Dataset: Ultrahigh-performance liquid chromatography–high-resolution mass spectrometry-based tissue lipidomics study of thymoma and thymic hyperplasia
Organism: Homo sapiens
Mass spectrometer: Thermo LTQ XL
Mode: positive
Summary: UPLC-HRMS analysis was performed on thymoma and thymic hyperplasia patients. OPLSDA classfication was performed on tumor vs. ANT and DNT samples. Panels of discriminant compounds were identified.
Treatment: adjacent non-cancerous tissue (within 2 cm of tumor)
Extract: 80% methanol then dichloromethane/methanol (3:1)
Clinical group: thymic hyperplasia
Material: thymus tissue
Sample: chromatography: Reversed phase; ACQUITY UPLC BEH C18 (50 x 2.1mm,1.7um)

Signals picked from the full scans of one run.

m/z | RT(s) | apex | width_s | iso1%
292.180 | 33 | 2.8e4 | 6 | 18
439.189 | 33 | 1.8e4 | 6 | -
389.003 | 33 | 1.7e4 | 4 | -
393.207 | 33 | 1.6e4 | 6 | -
199.990 | 33 | 1.4e4 | 5 | -
283.174 | 33 | 1.4e4 | 6 | -
173.078 | 33 | 1.3e4 | 5 | -
328.232 | 33 | 1.2e4 | 6 | -
233.078 | 33 | 1.2e4 | 5 | -
437.233 | 33 | 1.1e4 | 5 | -
210.169 | 33 | 1.1e4 | 5 | -
497.233 | 33 | 1.0e4 | 5 | -
172.133 | 33 | 1.0e4 | 15 | -
234.206 | 33 | 8.4e3 | 4 | -
146.117 | 33 | 8.0e3 | 9 | -
147.076 | 33 | 7.7e3 | 6 | -
105.103 | 33 | 7.6e3 | 5 | -
133.096 | 33 | 7.5e3 | 5 | -
322.189 | 33 | 7.1e3 | 4 | -
246.170 | 33 | 7.0e3 | 6 | -
342.153 | 33 | 6.9e3 | 5 | -
481.259 | 33 | 6.5e3 | 4 | -
393.213 | 33 | 6.0e3 | 4 | -
310.912 | 33 | 6.0e3 | 5 | -
157.170 | 33 | 5.9e3 | 5 | -
232.153 | 33 | 5.6e3 | 5 | -
155.154 | 33 | 4.6e3 | 6 | -
241.408 | 33 | 3.4e3 | 5 | -
277.104 | 34 | 5.6e4 | 5 | -
409.181 | 34 | 4.7e4 | 5 | -
273.167 | 34 | 3.5e4 | 4 | -
453.207 | 34 | 2.9e4 | 5 | -
166.086 | 34 | 2.7e4 | 5 | -
215.125 | 34 | 2.6e4 | 4 | -
284.206 | 34 | 2.4e4 | 5 | -
279.204 | 34 | 2.3e4 | 4 | -
295.178 | 34 | 2.1e4 | 4 | -
146.164 | 34 | 1.8e4 | 6 | -
240.180 | 34 | 1.8e4 | 7 | -
541.210 | 34 | 1.7e4 | 7 | -
190.911 | 34 | 1.7e4 | 5 | -
243.207 | 34 | 1.4e4 | 5 | -
193.143 | 34 | 1.3e4 | 5 | -
258.109 | 34 | 1.1e4 | 7 | -
112.086 | 34 | 8.4e3 | 6 | -
330.310 | 34 | 8.3e3 | 5 | -
232.227 | 34 | 8.2e3 | 5 | -
331.208 | 34 | 7.1e3 | 4 | -
288.253 | 34 | 6.8e3 | 7 | -
158.117 | 34 | 6.7e3 | 7 | -
260.222 | 34 | 6.5e3 | 5 | -
227.164 | 34 | 5.8e3 | 5 | -
224.185 | 34 | 5.3e3 | 6 | -
180.102 | 34 | 4.1e3 | 4 | -
286.201 | 34 | 3.1e3 | 5 | -
202.216 | 35 | 6.7e4 | 5 | -
544.360 | 35 | 6.2e4 | 4 | 27
284.269 | 35 | 5.3e4 | 5 | -
188.175 | 35 | 4.1e4 | 6 | -
216.196 | 35 | 3.4e4 | 6 | -
285.253 | 35 | 3.0e4 | 5 | -
230.175 | 35 | 3.0e4 | 5 | -
251.185 | 35 | 2.4e4 | 6 | -
244.191 | 35 | 2.1e4 | 6 | -
214.180 | 35 | 2.0e4 | 5 | -
273.254 | 35 | 1.9e4 | 5 | -
516.328 | 35 | 1.8e4 | 5 | -
378.319 | 35 | 1.5e4 | 6 | -
258.206 | 35 | 1.4e4 | 5 | -
200.164 | 35 | 1.1e4 | 5 | -
409.159 | 35 | 1.0e4 | 4 | -
186.148 | 35 | 9.9e3 | 5 | -
150.091 | 35 | 9.2e3 | 5 | -
151.096 | 35 | 6.2e3 | 5 | -
289.248 | 35 | 3.9e3 | 5 | -
117.102 | 35 | 3.1e3 | 10 | -
387.179 | 36 | 4.0e4 | 5 | -
616.417 | 36 | 2.0e4 | 5 | -
240.196 | 36 | 1.5e4 | 5 | -
260.258 | 36 | 1.2e4 | 5 | -
216.159 | 36 | 7.3e3 | 5 | -
660.444 | 37 | 5.8e4 | 5 | 41
460.249 | 37 | 3.8e4 | 11 | -
433.251 | 37 | 3.7e4 | 7 | -
170.066 | 37 | 3.6e4 | 13 | -
839.335 | 37 | 2.6e4 | 4 | -
518.308 | 37 | 2.6e4 | 5 | -
460.290 | 37 | 2.4e4 | 9 | -
463.274 | 37 | 1.2e4 | 10 | -
242.211 | 37 | 1.2e4 | 6 | -
270.316 | 37 | 1.1e4 | 9 | -
503.308 | 37 | 9.7e3 | 6 | -
304.284 | 37 | 8.8e3 | 5 | -
126.102 | 37 | 8.7e3 | 12 | -
818.406 | 37 | 7.6e3 | 4 | -
192.138 | 37 | 5.8e4 | 5 | -
274.290 | 37 | 5.6e4 | 8 | -
460.299 | 37 | 2.8e4 | 8 | -
244.227 | 37 | 2.7e4 | 6 | -
429.174 | 37 | 1.6e4 | 12 | -
